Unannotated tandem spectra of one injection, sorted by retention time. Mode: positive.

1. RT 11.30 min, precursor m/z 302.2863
(90.0691 3.9) | (103.1358 12.5) | (104.1188 30.7) | (115.0890 3.6) | (131.1484 21.2) | (132.1325 86.8) | (141.1158 3.5) | (158.1547 12.2) | (173.1573 13.0) | (176.1708 8.4) | (183.1516 20.7) | (201.1664 100.0) | (202.1456 42.2) | (219.1534 4.4) | (220.1966 3.8) | (228.2510 8.3) | (246.2850 15.7) | (285.2896 5.6)

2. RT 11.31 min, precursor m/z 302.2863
(103.0988 13.5) | (104.0777 34.0) | (131.1217 24.8) | (132.1018 100.0) | (141.1407 4.0) | (150.1151 8.2) | (158.1571 13.2) | (173.1227 13.5) | (176.1733 10.3) | (183.1372 24.0) | (201.1700 96.5) | (202.1686 45.3) | (219.1723 3.7) | (220.1855 4.2) | (228.2656 9.0) | (246.2755 15.9) | (284.3564 6.1) | (285.2805 5.7)

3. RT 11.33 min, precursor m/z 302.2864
(90.1194 3.8) | (131.1501 26.9) | (132.1332 100.0) | (141.1432 5.0) | (150.1520 8.6) | (155.1713 4.2) | (158.2047 15.4) | (159.1621 3.4) | (173.1674 11.7) | (176.2029 11.5) | (183.1977 21.4) | (201.2037 89.6) | (202.1746 41.7) | (219.2381 3.6) | (220.2420 4.6) | (228.2727 9.1) | (246.2791 14.5) | (285.3250 3.5)

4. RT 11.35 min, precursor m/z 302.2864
(90.0287 4.1) | (103.1142 15.7) | (104.0867 36.6) | (131.1020 28.9) | (132.0761 100.0) | (141.1031 4.0) | (150.0864 7.5) | (155.1245 4.9) | (158.1434 14.0) | (173.1373 10.7) | (176.1512 13.1) | (183.1439 21.4) | (201.1328 83.1) | (202.1516 36.2) | (220.1605 3.6) | (228.2492 7.1) | (246.2518 13.2) | (284.3218 6.8)

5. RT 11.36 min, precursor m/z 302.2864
(103.0756 13.2) | (104.0737 35.1) | (131.1185 25.9) | (132.0721 100.0) | (141.0717 4.1) | (150.1275 8.3) | (155.1017 4.1) | (158.1257 18.9) | (173.1039 10.5) | (176.1276 12.3) | (183.1206 17.0) | (201.1259 75.6) | (202.1333 33.3) | (220.1776 4.2) | (228.2209 7.1) | (246.2462 12.3) | (258.2558 3.6) | (284.3034 8.2)

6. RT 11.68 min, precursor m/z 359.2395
(167.1628 3.9) | (185.0762 25.5) | (269.2558 4.0) | (285.1970 8.5) | (297.3110 3.2) | (299.1332 100.0) | (303.2780 14.9) | (305.2840 3.3) | (309.2543 5.0) | (313.2998 16.2) | (315.2551 16.8) | (317.2626 3.4) | (323.3648 4.4) | (327.2235 35.3) | (329.3267 5.4) | (331.2672 4.8) | (339.1510 3.2) | (341.3104 60.4)

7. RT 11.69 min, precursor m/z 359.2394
(167.0851 3.5) | (185.0530 17.9) | (209.2066 3.4) | (243.0825 3.8) | (247.1679 3.8) | (285.0719 4.5) | (297.2377 7.1) | (299.0555 100.0) | (303.3235 8.6) | (312.2183 5.9) | (313.1400 10.5) | (314.6618 8.5) | (317.1852 4.0) | (323.2493 4.9) | (327.3490 30.2) | (329.1573 4.9) | (341.3090 48.5) | (342.3015 5.2)

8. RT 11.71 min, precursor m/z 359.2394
(167.2158 10.4) | (185.0787 40.1) | (245.1833 6.7) | (261.2331 5.6) | (277.0216 5.0) | (285.2280 5.9) | (296.7090 5.0) | (299.0677 100.0) | (303.1970 8.6) | (309.2801 5.1) | (313.3100 22.9) | (314.3333 9.9) | (315.2213 20.5) | (317.0876 7.4) | (327.2960 39.5) | (328.3577 5.9) | (340.3545 24.0) | (341.2477 59.5)

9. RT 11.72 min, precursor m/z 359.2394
(167.1667 3.0) | (185.1269 16.3) | (285.1674 9.6) | (299.0726 100.0) | (301.1601 4.9) | (303.3611 8.7) | (313.3148 14.9) | (315.3189 8.9) | (327.3653 16.3) | (329.3590 3.4) | (330.3566 3.3) | (340.4165 10.1) | (341.3528 52.3) | (342.2198 6.9)

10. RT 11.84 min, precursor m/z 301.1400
(171.0401 15.7) | (187.2135 5.3) | (213.1660 5.2) | (217.2366 6.2) | (241.2732 10.3) | (244.2845 5.6) | (245.1163 100.0) | (255.2470 23.6) | (256.2981 10.5) | (257.1888 19.8) | (258.3078 8.3) | (265.2851 5.2) | (269.1050 32.8) | (270.1660 6.1) | (271.1696 9.3) | (272.1747 5.8) | (273.2904 7.2) | (283.2698 52.1)

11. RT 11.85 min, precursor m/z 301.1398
(170.9771 15.0) | (188.9772 8.4) | (213.1702 6.5) | (217.1167 9.6) | (227.2519 6.4) | (241.2412 12.3) | (243.1819 8.7) | (245.1212 100.0) | (255.2141 21.1) | (256.2982 13.1) | (257.1126 28.7) | (259.3246 9.2) | (269.0167 44.8) | (272.2459 8.2) | (273.1124 7.5) | (283.2477 57.5) | (285.2237 7.2) | (287.1560 5.9)

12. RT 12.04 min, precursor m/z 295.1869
(183.0619 72.4) | (218.9898 4.8) | (223.0804 5.2) | (231.2917 3.9) | (232.8929 100.0) | (233.8673 4.2) | (238.2962 4.7) | (245.2780 4.0) | (249.0696 4.7) | (250.1550 4.4) | (251.1128 8.9) | (253.1833 3.6) | (263.1921 21.5) | (264.2502 5.6) | (265.1100 13.1) | (267.3143 5.4) | (277.2437 58.1) | (280.2875 4.4)

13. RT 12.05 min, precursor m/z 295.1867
(181.1935 3.2) | (183.0845 100.0) | (209.1453 3.5) | (219.0056 3.5) | (223.1088 7.3) | (232.9004 83.5) | (234.0234 3.3) | (239.2359 5.8) | (250.8938 9.3) | (253.1333 3.8) | (259.2655 3.8) | (262.3025 8.1) | (263.2891 25.3) | (265.1151 11.8) | (267.2421 4.0) | (277.2767 46.0) | (280.3146 3.3)

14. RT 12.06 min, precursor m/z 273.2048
(111.0988 4.3) | (129.1723 6.3) | (143.0655 69.2) | (161.0780 100.0) | (228.1822 3.3) | (241.1530 18.4)

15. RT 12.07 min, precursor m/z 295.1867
(183.0579 97.9) | (211.1718 4.2) | (218.7804 6.7) | (221.2467 5.6) | (232.8936 100.0) | (233.9101 5.7) | (238.2590 5.9) | (249.1494 4.8) | (250.1972 4.4) | (251.1376 10.1) | (259.3098 4.9) | (263.0799 20.8) | (264.1657 6.7) | (265.1279 10.0) | (266.2920 5.5) | (267.2354 5.4) | (277.2806 48.4) | (280.1852 5.5)

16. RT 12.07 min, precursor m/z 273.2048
(111.1270 3.6) | (129.0392 7.4) | (143.0685 73.6) | (161.0683 100.0) | (241.1580 15.4) | (255.1724 3.5)

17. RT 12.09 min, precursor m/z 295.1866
(179.2162 3.5) | (183.0560 76.3) | (222.9164 6.7) | (232.8566 100.0) | (233.8891 7.8) | (236.0617 3.4) | (237.2944 5.9) | (238.0968 4.8) | (241.2133 3.3) | (251.0583 7.6) | (263.2374 18.9) | (265.0880 11.3) | (267.2422 6.5) | (277.2216 48.6) | (280.2020 3.9)

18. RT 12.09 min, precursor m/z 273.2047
(111.0802 3.9) | (129.0491 5.1) | (143.0647 67.3) | (161.0785 100.0) | (228.2492 3.3) | (241.1703 18.6) | (255.2428 3.6)

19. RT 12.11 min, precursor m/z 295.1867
(183.0137 75.0) | (218.9575 4.0) | (222.9983 4.3) | (232.8745 100.0) | (233.9810 7.3) | (237.1234 4.2) | (238.2475 4.2) | (239.1010 4.4) | (250.2531 3.6) | (251.1262 7.3) | (252.2948 4.9) | (263.1952 21.1) | (264.2652 5.1) | (265.0315 9.3) | (266.3120 5.1) | (267.2548 8.1) | (277.2381 36.5) | (280.2991 6.0)

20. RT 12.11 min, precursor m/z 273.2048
(129.0534 7.4) | (143.0721 71.9) | (161.0915 100.0) | (228.2288 3.6) | (230.1940 3.6) | (241.1700 14.4)

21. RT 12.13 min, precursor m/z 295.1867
(165.1666 3.7) | (183.0557 58.0) | (218.8289 4.1) | (232.9148 100.0) | (233.9946 4.0) | (237.2037 3.3) | (238.2242 8.6) | (249.2263 4.2) | (251.2657 8.2) | (252.2791 3.7) | (259.0061 3.5) | (263.1947 23.8) | (265.1665 11.0) | (267.2554 6.5) | (277.2644 31.1) | (279.2199 4.1)

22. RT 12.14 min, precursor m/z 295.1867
(183.0660 53.2) | (196.9629 3.7) | (218.8694 3.1) | (232.8754 100.0) | (233.8919 3.7) | (237.2252 3.9) | (238.2322 3.4) | (249.2682 3.2) | (251.1153 10.7) | (263.2198 15.1) | (264.3022 4.7) | (265.1124 12.1) | (266.2084 5.4) | (267.1134 4.2) | (276.3267 3.1) | (277.2698 37.3) | (280.2751 5.0) | (286.7625 6.0)

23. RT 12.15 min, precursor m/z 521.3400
(502.5547 100.0) | (503.4568 74.7) | (504.2952 4.3)

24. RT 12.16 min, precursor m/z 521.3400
(502.7223 100.0) | (503.5563 45.0)

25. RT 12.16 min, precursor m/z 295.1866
(171.1982 3.3) | (179.2166 3.7) | (183.0832 48.6) | (207.1996 3.1) | (223.1031 3.0) | (232.9113 100.0) | (233.9162 6.0) | (237.2364 4.0) | (238.2950 7.3) | (249.2960 4.1) | (251.1026 8.6) | (252.2927 4.1) | (263.2376 16.8) | (264.2425 3.4) | (265.1126 9.9) | (267.2962 6.7) | (277.3314 34.3) | (286.8197 3.0)

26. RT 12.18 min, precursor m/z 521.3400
(185.1821 6.4) | (503.4859 100.0) | (504.2722 3.8)

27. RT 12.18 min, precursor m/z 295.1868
(183.0425 43.6) | (219.0060 5.1) | (232.8547 100.0) | (233.9805 5.0) | (238.2507 3.4) | (251.0163 9.1) | (254.0841 5.2) | (263.0748 19.9) | (265.1682 10.5) | (267.2874 5.7) | (277.3240 33.1) | (280.2554 4.4)

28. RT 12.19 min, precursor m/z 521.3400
(185.1252 3.0) | (502.6666 100.0) | (503.4142 35.0)

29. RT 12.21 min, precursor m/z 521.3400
(185.1820 3.1) | (502.6633 100.0) | (503.4149 32.6)

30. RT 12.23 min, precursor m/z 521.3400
(185.1890 6.5) | (258.2617 3.3) | (503.5767 100.0) | (504.2973 4.2)

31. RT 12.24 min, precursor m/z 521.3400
(185.1166 5.6) | (503.4132 100.0)

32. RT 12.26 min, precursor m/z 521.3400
(185.1899 3.6) | (502.3015 56.0) | (502.9631 100.0) | (503.6987 44.4)

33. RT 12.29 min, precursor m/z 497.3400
(185.2011 7.2) | (478.4615 86.9) | (479.1712 100.0) | (479.8377 47.1)

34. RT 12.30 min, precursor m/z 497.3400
(185.1323 3.6) | (478.6758 100.0) | (479.4330 37.2)

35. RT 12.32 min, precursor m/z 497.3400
(185.1229 3.7) | (478.6783 100.0) | (479.3852 30.2)

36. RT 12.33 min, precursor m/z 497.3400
(185.1178 3.7) | (478.6701 100.0) | (479.4392 41.4)

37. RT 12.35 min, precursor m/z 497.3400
(184.0853 100.0) | (185.0335 9.6) | (479.3355 83.5) | (479.9907 4.1)

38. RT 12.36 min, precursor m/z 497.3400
(185.1095 3.2) | (478.6594 100.0) | (479.4317 30.3)

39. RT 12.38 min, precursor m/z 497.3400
(185.1030 7.8) | (479.4027 100.0)

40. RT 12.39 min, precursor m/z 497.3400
(185.1093 7.5) | (479.3484 100.0) | (480.1088 3.7)

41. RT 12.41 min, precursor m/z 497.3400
(185.1241 3.2) | (478.6606 100.0) | (479.4278 28.7)

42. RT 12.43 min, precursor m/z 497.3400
(184.1469 100.0) | (185.0931 7.7) | (479.4214 79.1)

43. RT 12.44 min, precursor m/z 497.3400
(478.6577 100.0) | (479.3874 23.7)

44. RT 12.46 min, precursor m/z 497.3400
(184.1373 33.1) | (478.6962 100.0) | (479.4234 28.6)

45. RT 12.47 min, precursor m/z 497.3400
(184.1464 100.0) | (185.1147 8.9) | (479.4045 89.3) | (480.0280 3.9)

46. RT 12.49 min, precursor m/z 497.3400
(185.1172 3.9) | (478.6830 100.0) | (479.5875 64.2)

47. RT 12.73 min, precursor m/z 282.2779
(123.1604 39.9) | (125.1498 37.5) | (128.1700 35.7) | (135.1589 66.6) | (137.1817 37.8) | (139.1672 28.2) | (149.1188 100.0) | (151.1950 38.5) | (153.1765 27.8) | (156.1915 32.5) | (163.1902 76.0) | (165.2083 36.5) | (177.2127 54.5) | (184.1992 43.2) | (191.1982 47.8) | (198.2098 43.6) | (212.2600 37.8) | (226.2559 36.0)

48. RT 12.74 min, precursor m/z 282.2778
(97.1268 6.4) | (114.1300 3.8) | (128.1361 4.3) | (135.1451 8.2) | (137.1475 3.7) | (149.0789 10.2) | (151.1720 4.4) | (163.1595 8.2) | (165.2015 4.3) | (170.1617 4.0) | (177.1788 5.6) | (184.1758 4.5) | (191.1480 5.6) | (198.1452 5.1) | (212.2191 4.1) | (226.2821 3.9) | (247.3119 85.1) | (265.3232 100.0)

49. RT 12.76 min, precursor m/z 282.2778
(95.1206 5.7) | (121.1472 4.3) | (125.1517 4.0) | (128.1345 4.1) | (135.1373 7.8) | (137.1677 3.8) | (142.1435 4.2) | (149.1526 10.2) | (151.1863 4.4) | (163.1632 7.7) | (170.1785 4.3) | (177.1612 6.6) | (184.1932 3.8) | (191.1613 4.7) | (198.1695 4.1) | (212.2157 4.2) | (247.2959 80.9) | (265.3285 100.0)

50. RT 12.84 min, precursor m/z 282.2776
(95.1272 6.0) | (97.1308 6.6) | (109.1432 5.7) | (114.1308 3.8) | (125.1371 3.9) | (128.1486 4.7) | (135.1561 8.7) | (149.1318 10.7) | (156.1722 3.7) | (163.1541 8.0) | (165.1687 4.4) | (170.1800 3.9) | (191.1837 5.7) | (198.1984 5.1) | (212.2113 5.0) | (226.2807 4.6) | (247.3046 83.8) | (265.3170 100.0)

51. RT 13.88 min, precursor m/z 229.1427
(83.1136 4.9) | (111.0749 8.8) | (129.1023 40.0) | (147.1001 41.3) | (187.2184 7.6) | (193.1612 11.8) | (197.0049 10.2) | (199.0423 9.7) | (211.1949 100.0)

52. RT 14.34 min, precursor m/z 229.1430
(111.0874 7.7) | (129.1006 37.1) | (141.1792 5.0) | (147.0851 46.3) | (187.1520 4.3) | (193.1466 12.6) | (197.0605 7.8) | (199.0398 7.0) | (201.1226 3.6) | (211.1466 100.0)

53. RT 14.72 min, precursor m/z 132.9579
(87.0944 9.0) | (88.0473 6.0) | (88.9682 100.0) | (91.0681 3.2) | (101.0182 87.6) | (105.1104 12.4)

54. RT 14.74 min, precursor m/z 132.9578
(88.0827 4.7) | (88.9707 100.0) | (90.0209 3.2) | (101.0421 86.5) | (114.8894 3.2)

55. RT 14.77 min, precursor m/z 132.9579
(87.0514 9.7) | (88.0742 5.7) | (88.9841 100.0) | (91.1236 3.6) | (101.0038 77.9)

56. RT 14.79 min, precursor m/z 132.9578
(86.1192 6.4) | (87.0813 10.7) | (88.0975 4.3) | (88.9984 100.0) | (101.0580 87.1) | (105.1402 6.7) | (115.0909 4.3)

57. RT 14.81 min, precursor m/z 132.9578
(86.1196 5.4) | (87.0395 11.9) | (88.9955 100.0) | (101.0501 89.4) | (105.0928 8.6) | (119.1285 4.0)

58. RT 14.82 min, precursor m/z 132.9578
(87.1032 10.1) | (88.1146 5.3) | (88.9911 100.0) | (101.0039 78.3) | (105.0708 8.2)

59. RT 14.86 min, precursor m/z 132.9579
(87.0597 10.1) | (88.0579 4.9) | (88.9829 100.0) | (101.0486 79.9) | (105.0601 8.2)

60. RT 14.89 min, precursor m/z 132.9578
(87.0435 10.3) | (88.0078 5.4) | (88.9802 100.0) | (90.0121 3.1) | (101.0079 84.2) | (105.0866 8.1)

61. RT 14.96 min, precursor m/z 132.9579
(87.0370 10.3) | (88.0679 4.7) | (88.9928 100.0) | (101.0326 84.3)

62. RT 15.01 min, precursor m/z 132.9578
(86.1097 6.2) | (87.0553 10.2) | (88.0294 5.6) | (88.9525 100.0) | (90.0103 4.2) | (101.0033 76.3) | (105.0976 7.7)

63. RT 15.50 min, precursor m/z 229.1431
(129.1040 35.8) | (141.0955 4.3) | (147.0546 41.5) | (185.0342 3.2) | (187.1475 3.2) | (193.1250 11.5) | (197.0028 9.2) | (198.9722 4.2) | (211.1522 100.0)

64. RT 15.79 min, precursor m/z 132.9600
(87.0390 10.7) | (88.9717 100.0) | (101.0213 55.1) | (105.1199 5.8)

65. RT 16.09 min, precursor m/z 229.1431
(111.0855 6.9) | (129.1025 38.0) | (147.0811 47.3) | (193.1210 12.1) | (197.0158 9.6) | (198.9657 3.7) | (211.1567 100.0)

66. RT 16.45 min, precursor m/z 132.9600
(86.1204 5.3) | (87.0077 10.2) | (88.0791 3.5) | (88.9662 100.0) | (101.0517 43.2) | (105.1190 5.4) | (115.0253 3.2)

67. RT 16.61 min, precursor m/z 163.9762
(118.0400 18.2) | (131.9714 100.0) | (133.0303 3.1) | (133.9932 49.0) | (135.0665 4.6) | (136.0651 4.3)

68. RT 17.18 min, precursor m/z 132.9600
(87.0347 10.1) | (88.1041 3.2) | (88.9410 100.0) | (90.0598 3.0) | (101.0432 33.5) | (105.0544 4.2)

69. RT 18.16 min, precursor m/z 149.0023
(107.0826 10.0) | (117.0440 26.8) | (121.0704 100.0) | (131.0880 4.7)

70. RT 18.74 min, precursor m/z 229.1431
(111.0908 6.8) | (129.1011 40.3) | (141.1283 4.2) | (147.0834 46.3) | (193.1327 10.5) | (197.0499 5.2) | (211.1703 100.0)

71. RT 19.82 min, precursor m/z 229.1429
(83.0832 5.3) | (111.1000 7.6) | (129.1023 36.8) | (141.1324 4.3) | (147.0757 44.4) | (193.0908 12.0) | (197.0369 3.9) | (211.1366 100.0)

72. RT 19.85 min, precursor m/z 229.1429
(83.1137 5.0) | (111.0652 7.3) | (129.1006 41.0) | (141.1848 5.4) | (147.0907 45.0) | (193.1460 12.9) | (197.1044 5.0) | (211.1335 100.0)

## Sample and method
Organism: Homo sapiens
Instrument: LTQ Orbitrap Velos (Thermo Scientific)
Study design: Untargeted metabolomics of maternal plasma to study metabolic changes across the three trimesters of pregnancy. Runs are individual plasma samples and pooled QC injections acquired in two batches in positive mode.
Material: maternal plasma
Dataset: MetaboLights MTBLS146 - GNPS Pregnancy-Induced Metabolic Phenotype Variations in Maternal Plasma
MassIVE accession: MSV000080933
